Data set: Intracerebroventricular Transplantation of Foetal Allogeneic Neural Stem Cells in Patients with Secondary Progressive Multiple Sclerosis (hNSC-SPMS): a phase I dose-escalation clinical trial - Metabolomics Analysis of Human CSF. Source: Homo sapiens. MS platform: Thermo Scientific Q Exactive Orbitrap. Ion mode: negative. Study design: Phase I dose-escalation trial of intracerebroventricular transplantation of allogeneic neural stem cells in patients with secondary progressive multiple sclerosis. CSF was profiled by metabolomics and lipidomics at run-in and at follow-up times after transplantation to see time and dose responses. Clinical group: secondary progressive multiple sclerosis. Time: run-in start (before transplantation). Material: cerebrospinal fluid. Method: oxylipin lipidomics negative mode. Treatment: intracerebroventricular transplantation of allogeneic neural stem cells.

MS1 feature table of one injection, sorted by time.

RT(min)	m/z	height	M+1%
0.05	125.8989	2.4e4	-
0.09	213.1130	2.3e4	-
0.09	205.8394	2.0e4	-
0.11	135.9454	2.1e4	-
0.14	218.1042	2.1e4	-
0.15	135.0665	2.2e4	-
0.16	201.1128	2.2e4	-
0.17	195.9127	2.3e4	-
0.18	660.0005	2.3e4	-
0.18	233.9307	2.1e4	-
0.18	172.0972	2.0e4	-
0.19	198.0778	2.0e4	-
0.20	246.1249	2.3e4	-
0.20	118.9315	2.0e4	-
0.21	117.0446	2.5e4	-
0.22	300.0054	2.2e4	-
0.22	266.8645	2.1e4	-
0.22	149.0347	2.2e4	-
0.22	263.1516	2.0e4	-
0.23	223.3758	2.6e4	-
0.23	239.4455	2.3e4	-
0.23	195.0882	2.1e4	-
0.24	146.9224	1.2e5	-
0.25	232.1201	2.2e4	-
0.27	190.0729	2.1e4	-
0.29	187.0969	3.3e5	-
0.29	173.0811	3.0e5	-
0.29	373.0454	2.6e5	24
0.29	445.0849	2.6e5	41
0.29	213.1492	2.6e5	-
0.29	510.1192	2.6e5	29
0.29	671.0997	2.5e5	56
0.29	297.2437	2.4e5	-
0.29	241.1808	2.3e5	-
0.29	199.1334	2.2e5	-
0.29	227.1650	2.2e5	-
0.29	298.0462	2.2e5	-
0.29	567.0885	2.1e5	32
0.29	159.0662	2.1e5	-
0.29	135.0440	2.0e5	-
